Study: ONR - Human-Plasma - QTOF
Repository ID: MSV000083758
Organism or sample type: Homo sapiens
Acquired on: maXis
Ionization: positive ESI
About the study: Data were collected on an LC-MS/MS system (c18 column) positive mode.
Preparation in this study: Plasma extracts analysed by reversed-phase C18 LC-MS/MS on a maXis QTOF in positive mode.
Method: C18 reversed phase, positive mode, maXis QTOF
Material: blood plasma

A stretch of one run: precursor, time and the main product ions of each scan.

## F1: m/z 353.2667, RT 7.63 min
(82.9467, 5) (230.1395, 18) (315.1905, 10) (335.2581, 5) (353.2663, 100)

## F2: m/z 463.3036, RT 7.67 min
(81.0651, 5) (95.0855, 5) (156.0733, 6) (165.0927, 26) (166.0925, 9) (343.2220, 17) (345.2361, 17) (346.2412, 6) (377.1920, 5) (463.3018, 100)

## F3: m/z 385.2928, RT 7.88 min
(297.2765, 11) (298.2888, 5) (324.3266, 7) (385.2932, 100)

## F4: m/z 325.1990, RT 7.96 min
(83.0874, 7) (95.0861, 8) (184.2088, 9) (186.2220, 100) (187.2277, 19) (325.1986, 10)

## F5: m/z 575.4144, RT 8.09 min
(80.9482, 2) (164.9276, 1) (317.2061, 2) (343.2218, 3) (573.3679, 5) (575.4126, 100)

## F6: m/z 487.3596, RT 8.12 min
(132.9868, 1) (485.2645, 1) (487.3604, 100)

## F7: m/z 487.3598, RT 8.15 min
(80.9479, 5) (263.0469, 19) (319.1113, 50) (320.1152, 12) (375.1719, 100) (376.1784, 20) (431.2341, 10) (487.3606, 79)

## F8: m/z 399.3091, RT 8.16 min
(311.2974, 18) (343.2216, 5) (399.3091, 100)

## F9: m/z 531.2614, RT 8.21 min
(123.0406, 1) (137.0567, 1) (140.0664, 1) (179.0685, 1) (197.0781, 1) (209.0815, 1) (237.1068, 1) (267.1642, 1) (271.1207, 1) (273.1823, 1) (319.1161, 1) (343.2209, 1) (361.2327, 2) (375.1719, 2) (376.1702, 1) (529.2778, 1) (529.3544, 1) (531.2611, 100)

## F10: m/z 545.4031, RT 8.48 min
(485.2553, 2) (545.4019, 100)

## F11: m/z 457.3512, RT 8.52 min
(82.9440, 2) (343.2212, 17) (345.2422, 2) (457.3502, 100)

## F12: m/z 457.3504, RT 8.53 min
(80.9497, 4) (343.2222, 30) (344.2281, 8) (345.2362, 11) (457.3496, 100)
